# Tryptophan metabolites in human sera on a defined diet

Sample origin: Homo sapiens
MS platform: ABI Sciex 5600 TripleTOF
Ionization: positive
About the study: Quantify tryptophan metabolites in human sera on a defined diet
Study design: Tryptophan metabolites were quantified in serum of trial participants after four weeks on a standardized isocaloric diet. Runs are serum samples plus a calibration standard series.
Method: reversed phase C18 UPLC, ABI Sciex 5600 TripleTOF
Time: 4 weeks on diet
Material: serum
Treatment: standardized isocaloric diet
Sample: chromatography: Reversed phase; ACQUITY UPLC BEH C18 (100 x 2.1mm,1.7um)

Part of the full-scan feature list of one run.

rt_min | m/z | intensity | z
8.93 | 97.961 | 1.8e2 | -
8.93 | 123.127 | 1.7e2 | -
8.93 | 285.201 | 1.7e2 | -
8.93 | 101.066 | 1.6e2 | -
8.93 | 123.110 | 1.6e2 | -
8.93 | 115.948 | 1.5e2 | -
8.93 | 149.073 | 1.5e2 | -
8.93 | 355.213 | 1.5e2 | -
8.93 | 158.170 | 1.3e2 | -
8.93 | 87.949 | 1.3e2 | -
8.93 | 84.952 | 1.3e2 | -
8.93 | 182.138 | 1.2e2 | -
8.93 | 161.027 | 1.1e2 | -
8.93 | 101.950 | 9.9e1 | -
8.93 | 303.919 | 9.3e1 | -
8.93 | 105.078 | 9.1e1 | -
8.93 | 135.939 | 8.3e1 | -
8.97 | 338.271 | 1.5e2 | -
8.97 | 188.072 | 4.2e1 | -
9.01 | 139.124 | 3.8e2 | -
9.05 | 240.183 | 6.3e2 | -
9.05 | 147.130 | 5.7e2 | -
9.05 | 85.071 | 2.5e2 | -
9.05 | 95.093 | 2.3e2 | -
9.05 | 81.076 | 1.8e2 | -
9.05 | 137.145 | 1.5e2 | -
9.05 | 124.050 | 4.5e1 | -
9.09 | 111.053 | 6.9e1 | -
9.09 | 158.098 | 5.3e1 | -
9.12 | 277.172 | 5.4e2 | -
9.12 | 237.172 | 3.3e2 | -
9.12 | 123.091 | 1.4e2 | -
9.12 | 341.197 | 1.3e2 | -
9.12 | 258.125 | 6.0e1 | -
9.12 | 75.048 | 5.0e1 | -
9.12 | 195.141 | 4.6e1 | -
9.16 | 252.128 | 8.3e1 | -
9.20 | 301.235 | 7.5e2 | -
9.20 | 235.119 | 1.6e2 | -
9.20 | 331.249 | 1.0e2 | -
